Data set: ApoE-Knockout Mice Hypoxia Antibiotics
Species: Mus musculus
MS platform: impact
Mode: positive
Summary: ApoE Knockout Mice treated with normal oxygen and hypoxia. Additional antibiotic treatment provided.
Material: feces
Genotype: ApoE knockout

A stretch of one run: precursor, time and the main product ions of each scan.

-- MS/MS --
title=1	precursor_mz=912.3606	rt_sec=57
No.;m/z (Th);intensity
1;126.0538;7
2;167.0335;19
3;168.0635;8
4;197.0425;17
5;204.0864;22
6;215.0557;9
7;217.1156;12
8;256.0805;14
9;274.0911;100
10;275.0969;11
11;292.1001;34
12;603.2946;10
13;624.2610;9
14;642.2721;10
15;660.2827;28
16;661.2850;7
17;876.3932;32
18;877.3905;11

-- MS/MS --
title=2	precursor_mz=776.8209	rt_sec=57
No.;m/z (Th);intensity
1;121.0280;17
2;126.0541;17
3;167.0340;25
4;186.0739;12
5;197.0444;38
6;201.1219;14
7;204.0859;35
8;229.1144;13
9;232.0801;14
10;256.0778;11
11;274.0913;100
12;292.1024;23
13;399.1887;16
14;417.1971;12
15;498.2513;11
16;516.2641;18
17;605.3116;26
18;606.3163;11

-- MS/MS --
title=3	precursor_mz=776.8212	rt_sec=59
No.;m/z (Th);intensity
1;138.0549;10
2;167.0326;26
3;179.0336;11
4;186.0743;11
5;196.0591;11
6;197.0446;28
7;204.0866;19
8;229.1189;14
9;232.0797;11
10;274.0919;100
11;275.0958;17
12;292.1010;28
13;399.1865;17
14;417.1935;11
15;498.2505;12
16;516.2675;16
17;605.3106;30
18;606.3160;14

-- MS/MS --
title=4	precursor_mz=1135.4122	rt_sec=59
No.;m/z (Th);intensity
1;138.0531;34
2;167.0335;16
3;168.0650;41
4;179.0346;10
5;186.0775;20
6;197.0445;12
7;204.0863;93
8;205.0903;17
9;256.0830;11
10;274.0913;100
11;275.0931;21
12;292.1005;39
13;366.1382;75
14;367.1439;20
15;528.1918;24
16;657.2308;30
17;874.3527;11
18;1077.4155;18

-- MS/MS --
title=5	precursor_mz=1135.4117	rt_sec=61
No.;m/z (Th);intensity
1;138.0558;27
2;163.0611;9
3;167.0365;14
4;168.0650;47
5;186.0762;30
6;197.0378;9
7;204.0861;95
8;205.0930;13
9;214.0708;9
10;256.0807;17
11;274.0902;100
12;275.0929;24
13;292.0996;83
14;366.1382;72
15;367.1423;17
16;528.1930;17
17;657.2296;28
18;874.3478;9

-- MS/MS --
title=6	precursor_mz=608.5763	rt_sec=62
No.;m/z (Th);intensity
1;121.0274;41
2;126.0539;16
3;144.0660;20
4;167.0331;32
5;168.0622;16
6;171.0746;17
7;171.1104;22
8;179.0311;18
9;197.0425;22
10;199.1039;25
11;214.0701;16
12;217.1180;38
13;232.0900;24
14;238.0697;18
15;256.0720;19
16;271.1018;17
17;274.0944;100
18;292.1016;17

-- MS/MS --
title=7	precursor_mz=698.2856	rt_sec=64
No.;m/z (Th);intensity
1;136.0415;20
2;167.0322;34
3;168.0666;21
4;179.0332;33
5;186.0768;32
6;196.0595;25
7;197.0455;42
8;204.0860;48
9;215.1378;40
10;216.0957;20
11;232.0780;22
12;234.1075;31
13;256.0801;35
14;274.0914;100
15;292.1037;35
16;366.1359;24
17;448.2389;28
18;495.1815;21

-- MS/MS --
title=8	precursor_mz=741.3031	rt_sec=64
No.;m/z (Th);intensity
1;126.0565;28
2;138.0535;73
3;144.0656;23
4;167.0335;30
5;168.0636;30
6;186.0758;48
7;197.0426;18
8;204.0833;68
9;214.0700;28
10;215.0617;20
11;229.1172;19
12;274.0897;100
13;275.0925;23
14;292.0981;28
15;306.1625;20
16;366.1444;34
17;534.2731;34
18;535.2795;25

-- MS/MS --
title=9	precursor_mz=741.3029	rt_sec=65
No.;m/z (Th);intensity
1;121.0290;16
2;126.0534;20
3;127.0374;19
4;138.0531;56
5;139.0583;28
6;168.0662;29
7;172.0629;15
8;179.0310;19
9;186.0731;20
10;197.0422;35
11;204.0874;65
12;256.0849;17
13;270.1467;17
14;274.0898;100
15;292.1049;21
16;302.1323;17
17;366.1386;28
18;534.2703;22

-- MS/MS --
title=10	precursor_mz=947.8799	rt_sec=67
No.;m/z (Th);intensity
1;121.0260;13
2;167.0354;32
3;168.0671;18
4;179.0291;12
5;186.0751;20
6;196.0624;17
7;197.0436;31
8;204.0865;30
9;205.0936;12
10;256.0809;12
11;274.0909;100
12;275.0937;14
13;292.1056;50
14;293.1080;18
15;345.1337;12
16;366.1450;16
17;369.1797;13
18;731.3232;14

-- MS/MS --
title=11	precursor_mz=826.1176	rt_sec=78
No.;m/z (Th);intensity
1;96.0450;3
2;138.0558;3
3;144.0808;4
4;146.0586;6
5;180.0157;2
6;188.0705;44
7;189.0735;10
8;190.0811;2
9;205.0967;12
10;206.1018;4
11;292.0961;4
12;316.0956;3
13;389.2026;3
14;477.9899;3
15;540.0114;3
16;622.0272;100
17;623.0245;17
18;624.0287;5

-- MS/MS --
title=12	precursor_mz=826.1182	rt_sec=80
No.;m/z (Th);intensity
1;121.0321;2
2;144.0668;3
3;146.0576;4
4;159.0909;4
5;179.0339;3
6;188.0703;39
7;189.0751;5
8;190.0757;4
9;204.0884;5
10;205.0968;10
11;206.0982;3
12;274.0903;4
13;534.1481;2
14;621.9143;2
15;622.0286;100
16;622.3008;2
17;623.0295;17
18;624.0328;3

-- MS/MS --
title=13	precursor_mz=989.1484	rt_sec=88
No.;m/z (Th);intensity
1;106.0655;11
2;134.0584;7
3;151.0866;7
4;160.0419;11
5;174.0579;12
6;175.0858;13
7;189.0699;11
8;191.0849;9
9;209.0933;7
10;261.1035;11
11;279.1158;11
12;306.1257;6
13;307.1103;30
14;308.1149;8
15;324.1375;100
16;325.1401;23
17;326.1326;6
18;368.1245;23

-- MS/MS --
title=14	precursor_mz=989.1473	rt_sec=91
No.;m/z (Th);intensity
1;106.0646;9
2;134.0617;7
3;160.0404;8
4;174.0575;12
5;175.0861;22
6;189.0692;7
7;191.0846;10
8;204.0866;14
9;209.0931;7
10;278.1301;8
11;279.1158;11
12;307.1100;47
13;308.1118;11
14;324.1366;100
15;325.1389;17
16;326.1339;7
17;368.1270;31
18;369.1337;6

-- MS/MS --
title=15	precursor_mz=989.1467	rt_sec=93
No.;m/z (Th);intensity
1;106.0637;14
2;151.0847;14
3;160.0419;14
4;174.0586;16
5;175.0857;14
6;176.0889;8
7;189.0678;11
8;191.0819;14
9;204.0870;7
10;209.0931;11
11;261.1053;9
12;274.0916;10
13;278.1344;9
14;279.1170;14
15;307.1112;44
16;324.1370;100
17;325.1402;26
18;368.1273;20

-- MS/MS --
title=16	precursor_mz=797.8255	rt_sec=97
No.;m/z (Th);intensity
1;166.0487;17
2;167.0337;34
3;179.0332;49
4;186.0779;31
5;197.0439;31
6;201.1229;16
7;204.0863;36
8;238.0715;17
9;274.0909;100
10;275.0941;20
11;292.1007;21
12;316.1013;51
13;377.1994;17
14;399.1862;43
15;417.1937;20
16;498.2550;21
17;516.2645;36
18;605.3104;47

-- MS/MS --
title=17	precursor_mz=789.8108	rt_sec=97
No.;m/z (Th);intensity
1;121.0280;14
2;126.0534;13
3;138.0550;15
4;167.0345;29
5;179.0350;15
6;197.0433;24
7;204.0854;26
8;215.0524;11
9;256.0816;11
10;274.0915;100
11;275.0925;24
12;292.1014;31
13;344.1794;56
14;345.1867;14
15;366.1363;14
16;431.2105;16
17;631.2941;43
18;632.2961;15

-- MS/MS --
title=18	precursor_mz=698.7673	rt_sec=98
No.;m/z (Th);intensity
1;126.0541;13
2;138.0537;12
3;167.0337;28
4;179.0332;12
5;186.0760;18
6;197.0435;32
7;203.1014;12
8;204.0862;24
9;214.0706;12
10;215.0512;15
11;247.1098;23
12;256.0802;16
13;274.0905;100
14;275.0938;18
15;292.1017;26
16;316.1301;16
17;334.1428;12
18;449.2050;18

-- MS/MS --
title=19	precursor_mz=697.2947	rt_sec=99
No.;m/z (Th);intensity
1;126.0541;13
2;138.0535;14
3;167.0330;28
4;185.0902;14
5;197.0446;33
6;204.0860;24
7;214.0724;13
8;215.0539;12
9;219.1335;15
10;228.1340;13
11;247.1103;19
12;256.0793;23
13;274.0911;100
14;275.0935;13
15;292.1016;27
16;316.1306;20
17;334.1418;12
18;446.2566;18

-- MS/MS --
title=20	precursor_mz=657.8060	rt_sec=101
No.;m/z (Th);intensity
1;121.0274;24
2;126.0527;22
3;144.0623;22
4;167.0323;46
5;179.0333;30
6;186.0746;37
7;196.0609;33
8;197.0434;60
9;204.0884;51
10;215.1384;90
11;230.1114;26
12;232.0826;29
13;274.0912;100
14;292.1027;24
15;316.1860;36
16;325.1863;42
17;444.2438;59
18;445.2461;25

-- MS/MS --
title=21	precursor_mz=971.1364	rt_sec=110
No.;m/z (Th);intensity
1;106.0641;21
2;144.1029;2
3;160.0420;14
4;161.0454;2
5;174.0544;18
6;175.0573;2
7;191.0807;2
8;192.0472;16
9;193.0500;3
10;211.0717;3
11;305.0952;2
12;333.0879;3
13;350.1158;36
14;351.1190;7
15;352.1143;2
16;622.0280;100
17;623.0303;14
18;624.0359;3

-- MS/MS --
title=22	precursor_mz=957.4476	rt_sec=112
No.;m/z (Th);intensity
1;121.0268;5
2;126.0538;5
3;167.0334;20
4;179.0331;5
5;186.0747;11
6;197.0446;13
7;204.0864;30
8;215.0543;10
9;215.1396;7
10;256.0799;11
11;274.0912;100
12;275.0945;13
13;292.1017;31
14;293.1035;5
15;308.1964;5
16;604.2956;5
17;751.4348;10
18;752.4393;6

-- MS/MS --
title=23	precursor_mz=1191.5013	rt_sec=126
No.;m/z (Th);intensity
1;337.2515;14
2;462.2667;100
3;463.2697;25
4;464.2668;7
5;480.2765;64
6;481.2798;20
7;482.2767;6
8;498.2870;54
9;499.2903;16
10;500.2885;4
11;516.2967;11
12;517.2988;5
13;1013.5770;11
14;1014.5766;6
15;1031.5889;12
16;1032.5892;6
17;1111.5421;7
18;1112.5470;5

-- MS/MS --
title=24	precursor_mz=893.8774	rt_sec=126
No.;m/z (Th);intensity
1;126.0208;3
2;208.0629;3
3;319.2384;4
4;337.2519;19
5;338.2553;4
6;352.1535;2
7;462.2655;100
8;463.2693;29
9;464.2660;9
10;478.2608;2
11;480.2762;48
12;481.2810;12
13;482.2766;5
14;498.2876;27
15;499.2910;7
16;500.2852;3
17;516.2961;4
18;517.2982;2

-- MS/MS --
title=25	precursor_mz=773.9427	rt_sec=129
No.;m/z (Th);intensity
1;126.0213;53
2;159.1159;5
3;161.1313;6
4;208.0638;6
5;319.2414;7
6;337.2514;28
7;338.2555;8
8;355.2621;18
9;356.2651;5
10;450.2672;4
11;462.2665;58
12;463.2693;17
13;464.2670;5
14;480.2764;100
15;481.2793;33
16;482.2774;9
17;498.2857;12
18;499.2909;4

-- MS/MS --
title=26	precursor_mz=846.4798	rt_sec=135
No.;m/z (Th);intensity
1;126.0203;5
2;208.0623;5
3;227.1434;6
4;267.1735;11
5;285.1843;4
6;319.2412;8
7;331.1892;6
8;337.2517;28
9;338.2528;8
10;462.2659;100
11;463.2690;27
12;464.2674;8
13;480.2757;30
14;481.2782;8
15;482.2768;4
16;498.2844;11
17;499.2924;4
18;516.2996;4

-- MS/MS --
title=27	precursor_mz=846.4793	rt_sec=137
No.;m/z (Th);intensity
1;126.0223;6
2;208.0635;5
3;213.1584;4
4;267.1743;11
5;285.1847;5
6;319.2358;7
7;331.1892;7
8;337.2522;38
9;338.2543;11
10;462.2652;100
11;463.2712;44
12;464.2690;12
13;465.2704;5
14;480.2752;26
15;481.2809;6
16;482.2822;8
17;498.2899;19
18;516.3011;6

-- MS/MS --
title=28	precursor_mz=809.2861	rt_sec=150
No.;m/z (Th);intensity
1;184.0707;12
2;205.0950;16
3;211.0929;8
4;255.1143;6
5;282.1370;7
6;285.1168;6
7;286.1333;14
8;299.1394;100
9;300.1417;24
10;301.1178;10
11;317.1103;9
12;411.1542;7
13;412.1702;6
14;475.1647;14
15;585.1641;8
16;603.1836;10
17;791.2884;6
18;809.2864;49

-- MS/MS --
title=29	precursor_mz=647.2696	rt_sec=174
No.;m/z (Th);intensity
1;205.0985;14
2;253.0977;8
3;255.1128;17
4;271.1082;9
5;273.1229;8
6;285.1201;12
7;286.1272;10
8;299.1386;100
9;300.1427;34
10;301.1187;14
11;302.1233;8
12;327.1362;23
13;329.1455;8
14;331.1306;8
15;413.1674;9
16;441.1653;16
17;443.1799;18
18;647.2719;34

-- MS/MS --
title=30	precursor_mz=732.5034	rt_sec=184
No.;m/z (Th);intensity
1;119.0836;1
2;184.0740;8
3;185.0789;1
4;252.2690;1
5;264.2689;3
6;265.2564;2
7;270.2736;2
8;282.2168;1
9;282.2784;13
10;283.2818;5
11;300.2894;26
12;301.2928;6
13;317.2071;1
14;318.2993;100
15;319.3030;16
16;320.3059;4
17;437.1969;1
18;468.3022;1

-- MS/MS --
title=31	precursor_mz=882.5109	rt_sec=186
No.;m/z (Th);intensity
1;104.1062;29
2;105.1089;4
3;119.0819;7
4;129.1040;3
5;135.0782;4
6;184.0717;54
7;185.0790;4
8;258.1133;7
9;318.3011;9
10;319.3078;3
11;370.2965;3
12;415.1995;3
13;431.2227;3
14;437.1917;5
15;450.2964;8
16;468.3075;100
17;469.3113;26
18;470.3095;5

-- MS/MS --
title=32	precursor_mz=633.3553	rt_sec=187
No.;m/z (Th);intensity
1;85.0272;14
2;107.0870;15
3;122.0276;20
4;129.0704;17
5;130.0835;26
6;131.0851;16
7;135.1119;14
8;143.0865;18
9;144.0982;17
10;145.1020;15
11;146.0260;13
12;159.1172;16
13;173.1313;12
14;184.0736;11
15;201.1680;13
16;457.3558;12
17;631.3569;11
18;633.3554;100

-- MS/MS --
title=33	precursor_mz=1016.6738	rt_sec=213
No.;m/z (Th);intensity
1;104.1061;37
2;146.9816;6
3;184.0730;58
4;313.2729;3
5;459.2484;44
6;460.2503;15
7;461.2506;3
8;496.3382;53
9;497.3413;13
10;498.3437;3
11;518.3203;100
12;519.3260;34
13;520.3375;51
14;521.3428;14
15;522.3563;3
16;1013.6467;13
17;1014.6591;7
18;1016.6751;8

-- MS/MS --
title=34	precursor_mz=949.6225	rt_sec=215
No.;m/z (Th);intensity
1;104.1065;21
2;184.0339;2
3;184.0734;47
4;184.1025;1
5;185.0746;3
6;258.1155;1
7;337.2623;1
8;459.2504;4
9;478.3261;8
10;479.3320;4
11;491.2098;2
12;496.2219;3
13;496.3397;100
14;497.3414;24
15;498.3439;4
16;518.3215;13
17;519.3231;3
18;520.3251;1

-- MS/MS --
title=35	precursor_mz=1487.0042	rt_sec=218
No.;m/z (Th);intensity
1;104.1061;10
2;184.0729;10
3;478.3290;4
4;479.3334;1
5;496.3399;100
6;497.3430;25
7;498.3451;5
8;510.3533;2
9;599.4369;4
10;600.4432;2
11;991.6716;53
12;992.6750;26
13;993.6777;7
14;994.6792;2
15;1487.0051;1

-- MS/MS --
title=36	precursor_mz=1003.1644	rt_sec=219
No.;m/z (Th);intensity
1;104.1061;33
2;105.1094;4
3;184.0735;39
4;459.2469;27
5;460.2509;7
6;478.3273;5
7;496.3395;100
8;497.3417;28
9;498.3423;6
10;508.3365;6
11;510.3499;4
12;518.3203;68
13;519.3235;22
14;520.3267;6
15;599.4367;4
16;991.6706;11
17;992.6721;10
18;993.6751;3

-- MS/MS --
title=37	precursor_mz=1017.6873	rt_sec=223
No.;m/z (Th);intensity
1;104.1058;30
2;184.0731;100
3;185.0782;8
4;459.2486;13
5;460.2504;7
6;478.3268;6
7;496.3389;70
8;497.3421;16
9;498.3449;3
10;504.3402;4
11;518.3201;29
12;519.3231;13
13;520.3286;4
14;522.3535;60
15;523.3569;17
16;524.3630;3
17;1014.6541;4
18;1017.6863;18

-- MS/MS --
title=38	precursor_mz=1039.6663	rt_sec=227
No.;m/z (Th);intensity
1;104.1061;23
2;105.1101;2
3;184.0733;38
4;459.2490;8
5;460.2510;2
6;485.2651;9
7;486.2649;2
8;496.3389;6
9;504.3446;6
10;518.3223;17
11;519.3233;7
12;522.3550;100
13;523.3581;12
14;544.3361;18
15;545.3403;7
16;546.3519;4
17;625.4479;2
18;1039.6643;5

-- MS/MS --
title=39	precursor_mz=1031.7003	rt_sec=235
No.;m/z (Th);intensity
1;104.1055;29
2;184.0728;41
3;341.3020;6
4;485.2690;10
5;492.3514;12
6;504.3476;7
7;506.3458;7
8;510.3535;90
9;511.3600;23
10;512.3522;11
11;522.2659;7
12;522.3563;100
13;523.3597;21
14;524.3643;13
15;525.3660;7
16;532.3346;13
17;544.3371;26
18;1031.6991;18

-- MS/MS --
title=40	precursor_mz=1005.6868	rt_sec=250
No.;m/z (Th);intensity
1;104.1060;15
2;184.0734;38
3;185.0782;5
4;341.3070;8
5;342.3116;3
6;482.3205;7
7;483.3283;2
8;487.2787;2
9;506.3623;7
10;507.3622;3
11;522.3578;2
12;523.3485;2
13;524.3697;100
14;525.3736;30
15;526.2800;3
16;526.3746;6
17;546.3494;8
18;547.3596;3

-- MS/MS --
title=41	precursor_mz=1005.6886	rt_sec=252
No.;m/z (Th);intensity
1;104.1047;14
2;184.0731;60
3;185.0758;4
4;341.3051;5
5;342.3050;2
6;482.3230;3
7;487.2798;2
8;506.3591;7
9;507.3546;2
10;524.1909;2
11;524.3711;100
12;525.2826;2
13;525.3741;32
14;526.3028;2
15;526.3762;8
16;527.3082;2
17;546.3515;5
18;547.3476;2

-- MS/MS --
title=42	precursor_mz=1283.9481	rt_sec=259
No.;m/z (Th);intensity
1;86.1001;3
2;104.1064;15
3;124.9988;4
4;184.0731;100
5;185.0763;6
6;198.0882;3
7;487.2797;7
8;524.3688;32
9;525.3694;8
10;526.3636;3
11;546.3513;15
12;547.3466;5
13;758.5766;3
14;760.5789;12
15;761.5869;11
16;774.6168;3
17;782.5632;4
18;1283.9467;12

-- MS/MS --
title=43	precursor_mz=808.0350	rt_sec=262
No.;m/z (Th);intensity
1;104.1055;15
2;105.1099;3
3;125.0011;3
4;146.9527;2
5;146.9801;5
6;184.0722;100
7;185.0762;19
8;315.2041;2
9;341.3031;4
10;487.2783;47
11;488.2798;20
12;524.3733;3
13;543.8371;2
14;546.2496;2
15;546.3517;37
16;547.3521;16
17;548.3607;4
18;622.4924;2

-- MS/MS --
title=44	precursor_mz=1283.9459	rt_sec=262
No.;m/z (Th);intensity
1;98.9816;3
2;104.1066;12
3;184.0730;100
4;185.0776;9
5;487.2793;4
6;524.2020;3
7;524.3693;33
8;525.3741;15
9;526.3686;3
10;546.3505;14
11;547.3561;4
12;758.5713;6
13;760.5814;26
14;761.5850;12
15;762.5967;6
16;1069.7231;3
17;1281.9049;3
18;1283.9501;14

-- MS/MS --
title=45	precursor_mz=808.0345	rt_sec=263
No.;m/z (Th);intensity
1;104.0832;3
2;104.1063;14
3;105.1036;4
4;124.9992;3
5;146.9813;7
6;184.0731;100
7;185.0737;10
8;186.0782;3
9;213.1329;2
10;341.3003;2
11;487.2801;29
12;488.2796;10
13;489.2775;6
14;525.3762;3
15;546.3533;27
16;547.3525;11
17;548.3566;5
18;605.5442;3

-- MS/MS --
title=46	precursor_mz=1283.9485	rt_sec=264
No.;m/z (Th);intensity
1;104.1060;9
2;184.0338;7
3;184.0728;100
4;185.0774;8
5;186.0757;4
6;487.2729;7
7;524.3712;43
8;525.3726;8
9;526.3769;4
10;546.3511;13
11;547.3599;4
12;756.5484;3
13;758.5640;4
14;760.5833;24
15;761.5875;13
16;762.5825;3
17;763.6047;5
18;1283.9436;11

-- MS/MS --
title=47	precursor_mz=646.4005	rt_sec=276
No.;m/z (Th);intensity
1;165.0909;1
2;166.0935;3
3;167.1003;1
4;181.0112;2
5;184.0761;1
6;187.0719;1
7;199.0203;12
8;200.0230;1
9;217.0287;1
10;451.3577;2
11;468.3627;2
12;469.3640;100
13;470.3685;37
14;471.3713;6
15;627.3825;3
16;628.3894;2
17;646.3994;6

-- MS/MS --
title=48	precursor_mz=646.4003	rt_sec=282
No.;m/z (Th);intensity
1;93.0746;3
2;96.9939;4
3;159.1199;4
4;163.0034;6
5;165.0917;5
6;181.0103;4
7;181.0432;4
8;184.0741;9
9;199.0188;13
10;200.0170;4
11;226.0222;3
12;451.3348;3
13;469.2878;3
14;469.3624;100
15;470.3663;45
16;471.3726;10
17;627.3835;6
18;646.3996;13

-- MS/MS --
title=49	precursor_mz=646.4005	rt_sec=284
No.;m/z (Th);intensity
1;122.0310;5
2;162.9979;4
3;165.1290;5
4;166.1013;5
5;181.0094;5
6;184.0761;13
7;187.1035;4
8;199.0201;9
9;299.1385;5
10;468.3664;8
11;469.3640;100
12;470.3676;51
13;471.3610;7
14;510.4073;5
15;627.3864;5
16;628.3960;7
17;643.9921;4
18;646.3948;9

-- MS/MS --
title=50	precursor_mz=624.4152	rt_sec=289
No.;m/z (Th);intensity
1;125.9907;2
2;165.0900;15
3;245.9373;2
4;269.9336;2
5;289.9439;2
6;290.9310;2
7;331.9582;3
8;351.9615;2
9;393.9702;4
10;413.9754;4
11;415.9712;2
12;455.9886;4
13;475.9898;4
14;477.9897;6
15;540.0067;18
16;541.0116;4
17;558.0154;4
18;622.0284;100

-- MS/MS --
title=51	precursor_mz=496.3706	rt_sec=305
No.;m/z (Th);intensity
1;104.1062;29
2;125.0000;7
3;126.0250;9
4;136.0231;8
5;140.0683;7
6;142.9935;7
7;173.0195;10
8;180.0611;7
9;184.0723;100
10;185.0765;14
11;187.0757;6
12;258.1076;11
13;312.1849;6
14;314.2290;7
15;322.3474;19
16;420.3427;7
17;494.3130;9
18;494.3589;7

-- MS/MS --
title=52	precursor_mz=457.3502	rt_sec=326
No.;m/z (Th);intensity
1;90.0620;8
2;98.9829;10
3;109.1015;5
4;123.1157;6
5;137.0073;6
6;173.1382;5
7;183.1203;8
8;190.1031;6
9;261.1217;5
10;299.0854;5
11;312.1569;6
12;318.1596;9
13;373.2122;7
14;374.2170;6
15;414.1803;6
16;457.3510;100

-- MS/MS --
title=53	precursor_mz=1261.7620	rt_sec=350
No.;m/z (Th);intensity
1;126.0545;3
2;138.0547;5
3;144.0628;5
4;168.0662;7
5;186.0755;35
6;187.0816;6
7;204.0855;61
8;205.0863;8
9;330.1230;4
10;366.1393;100
11;367.1426;16
12;368.1421;3
13;528.1688;2
14;554.5045;3
15;555.5203;3
16;572.5246;5
17;755.5458;2
18;782.5690;3

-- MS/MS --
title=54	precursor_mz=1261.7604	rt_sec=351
No.;m/z (Th);intensity
1;126.0539;10
2;127.0405;2
3;138.0544;8
4;144.0666;10
5;168.0684;9
6;186.0756;44
7;187.0777;5
8;204.0868;78
9;205.0899;5
10;222.0989;3
11;366.1393;100
12;367.1041;2
13;367.1446;24
14;368.1474;3
15;536.5009;2
16;554.5155;4
17;572.5238;6
18;573.5261;4

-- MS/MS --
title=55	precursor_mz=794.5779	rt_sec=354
No.;m/z (Th);intensity
1;96.0861;5
2;146.9821;22
3;184.0260;5
4;184.0727;100
5;185.0778;19
6;186.0803;6
7;341.3023;6
8;577.5284;5
9;591.5435;6
10;610.4799;5
11;611.5038;10
12;613.4691;6
13;613.5210;5
14;625.4826;5
15;723.5021;6
16;733.4989;5
17;735.4861;6
18;746.4794;5

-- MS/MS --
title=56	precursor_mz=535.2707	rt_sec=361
No.;m/z (Th);intensity
1;93.0631;5
2;119.0880;9
3;140.0661;5
4;185.0928;6
5;205.0134;5
6;208.1326;4
7;285.0144;5
8;327.2168;5
9;403.1624;5
10;433.1900;5
11;433.2314;5
12;436.2625;5
13;463.2836;14
14;464.2959;3
15;476.2488;4
16;507.2644;7
17;520.2419;3
18;535.2712;100

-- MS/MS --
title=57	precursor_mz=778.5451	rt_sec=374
No.;m/z (Th);intensity
1;86.0962;5
2;124.9998;3
3;146.9815;75
4;164.9913;6
5;184.0732;100
6;185.0761;3
7;467.2535;3
8;573.4858;3
9;575.5032;17
10;576.5082;3
11;577.5206;13
12;595.4714;6
13;597.4844;28
14;598.4897;6
15;599.4982;25
16;721.4773;18
17;722.4835;6
18;723.4915;23

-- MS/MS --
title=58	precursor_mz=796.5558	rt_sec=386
No.;m/z (Th);intensity
1;86.0973;5
2;95.0815;4
3;126.0497;4
4;146.9810;12
5;164.9935;8
6;165.1674;4
7;184.0730;100
8;185.0786;12
9;202.1664;4
10;416.3800;4
11;599.4900;5
12;611.5070;5
13;613.4201;6
14;724.5052;5
15;735.4963;5
16;780.5592;4
17;782.5830;4
18;794.5473;7

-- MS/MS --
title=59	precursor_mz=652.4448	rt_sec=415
No.;m/z (Th);intensity
1;151.1464;7
2;176.1044;11
3;184.0728;9
4;218.1526;94
5;219.1563;21
6;220.1378;8
7;250.2579;7
8;264.2688;20
9;265.2665;7
10;282.2792;8
11;292.3020;10
12;300.2892;11
13;319.3080;7
14;435.2404;11
15;435.3001;100
16;436.2993;34
17;613.4073;7
18;634.6457;7

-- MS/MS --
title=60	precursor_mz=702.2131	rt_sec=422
No.;m/z (Th);intensity
1;167.0558;19
2;184.0724;50
3;223.0626;33
4;225.0430;31
5;268.9834;13
6;285.0097;40
7;297.0824;15
8;299.0629;63
9;341.0186;19
10;355.0699;100
11;356.0702;28
12;357.0664;19
13;359.0268;55
14;361.0245;14
15;371.0998;16
16;373.0795;20
17;429.0856;25
18;430.0919;15

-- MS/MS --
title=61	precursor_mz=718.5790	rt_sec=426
No.;m/z (Th);intensity
1;86.1019;9
2;104.0975;7
3;149.1407;9
4;184.0733;100
5;215.1495;7
6;230.0896;7
7;256.2616;10
8;261.1104;7
9;264.2697;9
10;282.2788;16
11;282.3179;8
12;300.2897;28
13;349.2019;8
14;520.4990;8
15;538.5192;27
16;539.5194;11
17;551.8130;7
18;556.5328;11

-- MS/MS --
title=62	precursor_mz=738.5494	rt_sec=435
No.;m/z (Th);intensity
1;49.8969;8
2;86.1001;11
3;117.0949;12
4;123.1201;9
5;164.0126;9
6;175.1310;11
7;179.0632;8
8;184.0724;83
9;185.0754;16
10;187.1548;13
11;233.1779;10
12;267.1623;10
13;271.2497;8
14;483.3110;10
15;560.7838;8
16;678.6307;9
17;736.5714;9
18;738.5480;100

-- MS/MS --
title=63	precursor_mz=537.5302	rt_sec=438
No.;m/z (Th);intensity
1;99.1156;8
2;122.1013;8
3;126.9724;8
4;148.0022;9
5;252.2606;18
6;264.2354;13
7;264.2694;47
8;265.2688;15
9;281.2935;28
10;282.2774;100
11;283.2786;15
12;299.3048;24
13;300.2918;12
14;353.1161;7
15;363.1661;8
16;441.2165;8
17;497.2779;11
18;502.4913;7

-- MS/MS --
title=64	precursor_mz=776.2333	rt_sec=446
No.;m/z (Th);intensity
1;167.0532;21
2;184.0740;15
3;223.0614;34
4;225.0411;16
5;285.0102;28
6;299.0614;47
7;300.0610;17
8;301.0551;16
9;341.0143;15
10;355.0698;100
11;356.0724;33
12;357.0700;18
13;359.0256;47
14;360.0276;17
15;371.1004;34
16;373.0844;15
17;429.0931;21
18;575.5093;19
